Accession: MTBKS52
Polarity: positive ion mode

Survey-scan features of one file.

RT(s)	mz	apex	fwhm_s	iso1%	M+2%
890	551.529	1.7e1	5	-	-
890	510.508	5.2e1	5	-	-
890	552.539	5.1e1	12	-	-
890	566.564	4.6e1	4	-	-
890	522.505	4.6e1	3	36	-
890	592.571	4.1e1	3	-	-
890	608.600	3.9e1	9	-	-
890	546.504	3.8e1	5	-	-
890	554.565	3.7e1	5	-	-
890	572.525	2.4e1	4	-	-
890	609.618	1.8e1	7	-	-
890	430.435	1.0e1	5	-	-
891	487.345	1.7e1	6	-	-
891	483.476	1.7e1	12	-	-
891	672.640	1.3e1	9	-	-
891	146.984	1.2e1	6	-	-
891	684.667	1.2e1	8	-	-
891	111.520	6.7e1	63	-	-
891	520.484	5.8e1	6	-	-
891	568.573	4.0e1	6	-	-
891	468.453	3.3e1	12	-	-
891	144.985	3.0e1	7	-	-
891	586.543	2.2e1	3	-	-
891	456.455	1.5e1	4	-	-
891	274.887	1.4e1	5	-	-
891	611.638	1.4e1	8	-	-
891	114.074	1.2e1	5	-	-
891	514.432	1.1e1	9	-	-
892	594.589	4.3e1	4	-	-
892	660.645	2.5e1	5	-	-
892	490.436	2.3e1	6	-	-
892	311.253	1.2e1	7	-	-
892	519.461	1.1e1	5	-	-
892	590.561	4.7e1	11	-	-
892	686.484	1.2e1	5	-	-
893	496.485	5.6e1	17	-	-
893	618.592	4.2e1	10	-	-
893	578.569	3.9e1	6	-	-
893	526.539	3.1e1	4	-	-
893	644.605	2.4e1	5	-	-
893	577.541	2.1e1	4	-	-
893	686.666	2.0e1	4	-	-
893	635.606	1.5e1	5	-	-
893	158.961	1.2e1	4	-	-
894	243.884	6.6e1	18	-	-
894	506.474	5.7e1	7	-	-
894	282.282	4.2e1	5	-	-
894	568.585	4.1e1	10	-	-
894	620.618	3.5e1	4	56	-
894	632.618	3.1e1	5	-	-
894	539.530	2.0e1	2	-	-
894	464.419	1.5e1	3	-	-
894	499.490	1.4e1	6	-	-
894	355.278	1.2e1	4	-	-
894	564.546	4.7e1	12	52	-
894	549.523	2.7e1	8	-	-
894	572.512	2.2e1	5	-	-
894	516.456	1.7e1	9	-	-
895	142.988	3.5e1	9	-	-
895	505.254	3.2e1	13	34	-
895	559.502	1.8e1	7	-	-
895	538.526	4.2e1	9	-	-
895	492.450	4.1e1	18	-	-
895	596.612	3.8e1	4	-	-
895	144.982	3.1e1	4	-	-
895	470.466	2.4e1	7	-	-
895	465.255	2.1e1	7	-	-
895	453.792	2.1e1	3	-	-
895	178.996	1.2e1	5	-	-
896	536.511	5.3e1	4	-	-
896	606.594	4.8e1	12	-	-
896	592.587	4.7e1	6	-	-
896	165.988	2.4e1	5	-	-
896	676.666	2.3e1	6	-	-
896	137.965	2.2e1	8	-	-
896	688.669	1.9e1	4	-	-
896	452.412	1.8e1	11	-	-
896	639.659	1.1e1	5	-	-
896	622.615	3.8e1	9	-	-
896	504.455	2.9e1	7	-	-
896	478.436	2.4e1	16	-	-
896	647.434	1.5e1	5	-	-
896	653.671	1.4e1	6	-	-
897	562.531	4.8e1	7	-	-
897	609.601	2.0e1	5	-	-
897	573.530	1.8e1	8	-	-
897	625.669	1.3e1	4	-	-
897	467.432	1.2e1	4	-	-
897	341.262	1.1e1	4	-	-
897	188.973	1.0e1	5	-	-
897	484.490	3.0e1	7	-	-
897	638.636	2.6e1	6	-	-
897	591.564	2.4e1	6	-	-
897	117.958	1.9e1	7	-	-
897	597.609	1.6e1	5	-	-
897	627.550	1.3e1	3	-	-
897	450.411	1.2e1	7	-	-
898	223.990	6.8e1	4	-	-
898	482.471	5.3e1	16	-	-
898	588.547	3.5e1	5	-	-
898	602.560	3.2e1	4	-	-
898	581.585	2.0e1	6	-	-
898	183.967	2.0e1	5	-	-
898	633.600	1.7e1	4	-	-
898	603.398	1.6e1	3	-	-
898	125.972	1.5e1	11	-	-
898	663.679	1.4e1	5	-	-
898	550.530	4.8e1	3	-	-
898	604.569	3.7e1	5	-	-
898	561.519	2.8e1	13	-	-
898	579.556	2.7e1	4	-	-
898	672.639	2.1e1	6	-	-
898	686.645	2.0e1	4	-	-
899	596.603	5.0e1	5	-	-
899	141.957	4.3e1	5	-	-
899	590.569	4.2e1	3	-	-
899	495.470	2.5e1	4	-	-
899	690.683	2.4e1	8	-	-
899	625.634	1.9e1	6	-	-
899	507.481	1.9e1	4	-	-
899	610.613	3.1e1	5	-	-
899	567.564	2.7e1	4	-	-
899	645.600	1.7e1	4	-	-
899	113.962	1.6e1	17	-	-
899	442.426	1.4e1	4	-	-
899	224.994	1.4e1	3	-	-
900	538.535	5.8e1	6	-	-
900	521.488	2.8e1	5	-	-
900	665.683	2.3e1	4	-	-
900	555.562	1.9e1	5	-	-
900	578.559	5.7e1	7	-	-
900	576.551	4.4e1	9	-	-
900	526.526	3.5e1	8	-	-
900	512.521	3.4e1	6	-	-
900	523.508	3.1e1	6	-	-
900	504.445	2.7e1	7	-	-
900	466.424	2.6e1	4	-	-
900	666.674	2.3e1	8	-	-
900	453.778	2.2e1	6	-	-
900	443.323	1.1e1	4	-	-
901	284.913	3.0e1	7	-	-
901	664.667	2.7e1	5	-	-
901	615.565	1.7e1	4	-	-
901	536.519	6.2e1	19	-	-
901	564.543	5.6e1	5	-	-
901	630.595	3.4e1	6	-	-
901	165.994	3.4e1	5	-	-
901	511.498	2.8e1	11	-	-
901	628.582	2.5e1	12	-	-
901	635.626	2.3e1	7	-	-
901	673.626	1.8e1	5	-	-
902	606.589	5.3e1	6	-	-
902	144.984	4.9e1	8	-	-
902	620.605	4.7e1	9	-	-
902	632.614	3.5e1	5	-	-
902	644.607	3.3e1	5	-	-
902	647.634	2.6e1	3	-	-
902	478.446	2.5e1	11	-	-
902	101.012	2.4e1	3	-	-
902	513.525	1.8e1	5	-	-
902	706.726	1.1e1	4	-	-
902	580.579	5.1e1	13	-	-
902	546.504	4.8e1	11	-	-
902	558.495	3.1e1	4	-	-
902	586.525	2.8e1	5	-	-
902	692.705	2.0e1	4	-	-
902	603.570	2.0e1	4	-	-
902	154.968	1.7e1	16	-	-
902	583.597	1.6e1	9	-	-
903	520.483	6.0e1	5	-	-
903	498.502	4.0e1	11	-	-
903	480.455	3.9e1	11	-	-
903	245.880	3.3e1	7	-	-
903	114.015	3.0e1	13	-	-
903	554.434	2.5e1	4	-	-
903	655.652	1.0e1	4	-	-
903	620.621	4.7e1	6	-	-
903	117.965	2.9e1	7	-	-
904	101.069	6.1e1	8	-	-
904	646.638	3.8e1	8	-	-
904	595.590	3.0e1	3	-	-
904	497.489	3.0e1	18	-	-
904	603.404	1.7e1	4	-	-
904	629.582	1.5e1	6	-	-
904	479.437	1.4e1	8	-	-
904	605.594	2.9e1	7	-	-
904	563.543	2.7e1	4	-	-
904	609.610	2.6e1	8	-	-
904	495.482	2.1e1	6	-	-
904	621.614	2.0e1	5	-	-
904	619.598	1.9e1	4	-	-
904	500.520	1.8e1	5	-	-
905	186.981	6.8e1	13	-	-
905	568.573	4.9e1	6	-	-
905	142.993	4.2e1	10	-	-
905	581.578	3.5e1	4	-	-
905	507.470	2.9e1	6	-	-
905	644.599	2.8e1	3	-	-
905	631.596	2.0e1	8	-	-
905	531.474	1.5e1	5	-	-
905	505.455	1.3e1	3	-	-
905	566.561	6.4e1	4	-	-
905	617.576	1.9e1	5	-	-
905	443.334	1.5e1	7	-	-
905	717.706	1.5e1	4	-	-
905	687.651	1.3e1	5	-	-
906	578.559	5.8e1	6	-	-
906	608.609	5.2e1	8	-	-
906	634.622	4.6e1	4	-	-
906	413.310	4.3e1	4	-	-
906	646.625	4.0e1	6	-	-
906	648.649	3.9e1	5	-	-
906	497.482	3.3e1	4	-	-
906	111.277	1.1e1	7	-	-
906	652.660	2.6e1	3	-	-
906	575.545	2.3e1	3	-	-
906	623.631	2.2e1	5	-	-
906	454.436	2.0e1	6	-	-
906	603.557	1.7e1	4	-	-
907	560.518	5.0e1	20	-	-
907	636.634	4.7e1	16	-	-
907	138.976	4.4e1	12	-	-
907	532.486	4.4e1	10	-	-
907	674.651	3.4e1	3	59	-
907	539.539	3.1e1	6	-	-
907	551.539	2.9e1	3	-	-
907	633.612	2.3e1	6	-	-
907	102.506	1.1e1	3	-	-
907	101.009	3.9e1	11	-	-
907	555.568	3.0e1	7	-	-
907	577.553	2.8e1	4	-	-
907	528.539	2.3e1	10	-	-
907	559.491	2.1e1	8	-	-
907	569.595	1.7e1	6	-	-
907	442.437	1.4e1	3	-	-
908	142.988	4.3e1	3	-	-
908	484.493	3.5e1	6	-	-
908	522.502	7.1e1	6	-	-
908	566.553	5.6e1	4	-	-
908	101.507	4.7e1	40	-	-
908	514.532	1.9e1	5	-	-
908	675.677	1.6e1	5	-	-
908	539.187	1.3e1	4	-	-
908	488.422	1.3e1	3	-	-
909	608.602	5.3e1	5	-	-
909	521.483	3.6e1	11	-	-
909	284.911	2.5e1	4	-	-
909	661.642	2.3e1	4	-	-
909	456.456	2.2e1	14	-	-
909	450.411	1.4e1	4	-	-
909	685.619	1.0e1	5	-	-
909	207.020	1.0e1	2	-	-
909	576.545	6.3e1	10	-	-
909	165.990	4.6e1	11	-	-
909	572.512	3.7e1	5	-	-
909	614.550	3.3e1	7	-	-
909	511.516	3.3e1	6	-	-
909	619.608	3.0e1	3	-	-
909	688.679	2.8e1	8	-	-
909	457.342	2.7e1	3	-	-
909	101.965	1.7e1	15	-	-
909	601.540	1.7e1	5	-	-
909	125.975	1.5e1	10	-	-
910	115.965	6.1e1	18	-	-
910	506.469	5.6e1	19	-	-
910	648.637	5.4e1	8	-	-
910	560.527	5.2e1	3	-	-
910	676.666	3.3e1	5	-	-
910	659.637	2.6e1	4	-	-
910	481.457	2.1e1	9	-	-
910	178.985	1.6e1	4	-	-
910	144.982	6.5e1	9	-	-
910	539.533	4.1e1	6	-	-
910	595.585	3.3e1	6	-	-
910	589.561	3.0e1	3	-	-
910	117.961	2.8e1	20	-	-
910	554.414	2.8e1	7	-	-
910	654.631	2.6e1	5	-	-
910	499.504	2.2e1	12	-	-
910	167.988	2.0e1	12	-	-
910	698.659	1.9e1	4	-	-
910	112.116	1.6e1	4	-	-
910	226.954	1.2e1	5	-	-
910	102.507	1.1e1	2	-	-
910	720.742	1.1e1	4	-	-
911	588.549	5.2e1	10	-	-
911	546.494	5.2e1	6	-	-
911	549.531	3.9e1	4	-	-
911	100.959	3.1e1	17	-	-
911	583.593	2.3e1	4	-	-
911	458.470	1.3e1	11	-	-
911	508.487	6.8e1	18	-	-
911	243.885	6.4e1	17	26	-
911	465.254	1.9e1	5	-	-
911	124.963	1.6e1	14	-	-
911	302.898	1.6e1	3	-	-
912	620.614	6.1e1	10	-	-
912	525.520	3.7e1	11	-	-
912	694.714	2.3e1	7	-	-
912	494.797	1.6e1	5	-	-
912	480.453	4.2e1	4	-	-
912	146.984	2.8e1	6	-	-
912	591.577	2.7e1	4	-	-
912	645.620	2.0e1	2	-	-
912	158.964	1.8e1	4	-	-
913	540.546	6.0e1	13	-	-
913	622.634	5.2e1	7	-	-
913	596.607	4.5e1	9	-	-
913	110.018	3.2e1	42	-	-
913	556.575	2.8e1	4	-	-
913	137.965	1.9e1	4	-	-
913	572.521	4.1e1	7	-	-
913	509.482	3.9e1	8	-	-
913	513.516	2.4e1	4	-	-
914	165.990	4.5e1	2	-	-
914	537.525	4.4e1	4	-	-
914	579.564	3.8e1	10	-	-
914	486.490	2.0e1	4	-	-
914	476.423	1.9e1	6	-	-
914	498.503	4.8e1	4	-	-
914	142.992	4.7e1	13	-	-
914	630.602	4.4e1	6	-	-
914	558.498	3.6e1	8	-	-
914	651.659	2.8e1	6	-	-
914	113.965	2.5e1	15	-	-
914	517.456	1.5e1	8	-	-
915	540.554	6.6e1	4	-	-
915	560.515	6.4e1	6	-	-
915	100.012	6.4e1	42	-	-
915	369.295	5.1e1	5	-	-
915	616.585	4.8e1	3	-	-
915	138.976	4.3e1	6	-	-
915	561.527	2.7e1	5	-	-
915	674.644	2.7e1	6	-	-
915	453.790	2.5e1	4	-	-
915	686.664	2.3e1	3	-	-
915	478.432	1.8e1	5	-	-
915	109.521	1.7e1	6	-	-
915	426.405	1.4e1	4	-	-
915	185.990	1.4e1	3	-	-
915	512.515	6.0e1	18	-	-
915	594.588	6.0e1	4	-	-
915	586.531	4.3e1	7	-	-
915	638.654	3.5e1	5	-	-
915	511.506	3.2e1	6	-	-
915	470.468	3.1e1	20	-	-
915	306.893	1.0e1	4	-	-
916	553.554	4.7e1	12	-	-
916	165.988	4.6e1	4	-	-
916	500.515	2.3e1	3	-	-
916	685.626	1.5e1	3	-	-
916	607.606	3.9e1	5	-	-
916	530.478	3.1e1	5	-	-
916	657.617	2.1e1	3	-	-
916	661.636	1.8e1	8	-	-
917	634.629	6.0e1	10	-	-
917	581.576	4.0e1	8	-	-
917	523.510	3.8e1	9	-	-
917	577.541	3.7e1	5	-	-
917	114.017	2.6e1	13	-	-
917	495.480	2.6e1	6	-	-
917	688.668	2.6e1	2	-	-
917	647.621	2.2e1	4	-	-
917	700.657	2.2e1	3	-	-
917	710.654	1.6e1	5	-	-
917	102.510	1.2e1	5	-	-
917	145.957	6.5e1	20	-	-
917	596.603	6.3e1	7	-	-
917	546.498	6.2e1	7	-	-
917	662.659	5.7e1	6	-	-
917	482.473	5.1e1	10	-	-
917	621.604	3.6e1	7	-	-
917	619.587	3.5e1	4	-	-
917	556.591	2.1e1	5	-	-
917	689.688	1.9e1	4	-	-
917	573.521	1.7e1	7	-	-
917	665.698	1.7e1	5	-	-
917	458.479	1.6e1	10	-	-
917	502.425	1.3e1	5	-	-
917	681.701	1.2e1	4	-	-
918	648.642	5.3e1	6	-	-
918	596.617	4.7e1	5	-	-
918	504.466	3.0e1	6	-	-
918	611.639	2.1e1	5	-	-
918	481.459	2.0e1	6	-	-
918	704.714	1.9e1	5	-	-
918	618.590	5.3e1	14	-	-
918	624.628	5.1e1	6	-	-
918	115.966	5.0e1	16	-	-
918	539.530	4.2e1	6	-	-
918	569.575	3.0e1	6	-	-
918	428.302	2.0e1	8	-	-
918	483.469	2.0e1	5	-	-
918	472.317	1.9e1	3	-	-
918	464.428	1.7e1	7	-	-
918	599.642	1.1e1	5	-	-
919	576.553	7.1e1	4	-	-
919	480.449	4.5e1	16	-	-
919	664.665	4.2e1	8	-	-
919	614.562	3.7e1	8	-	-
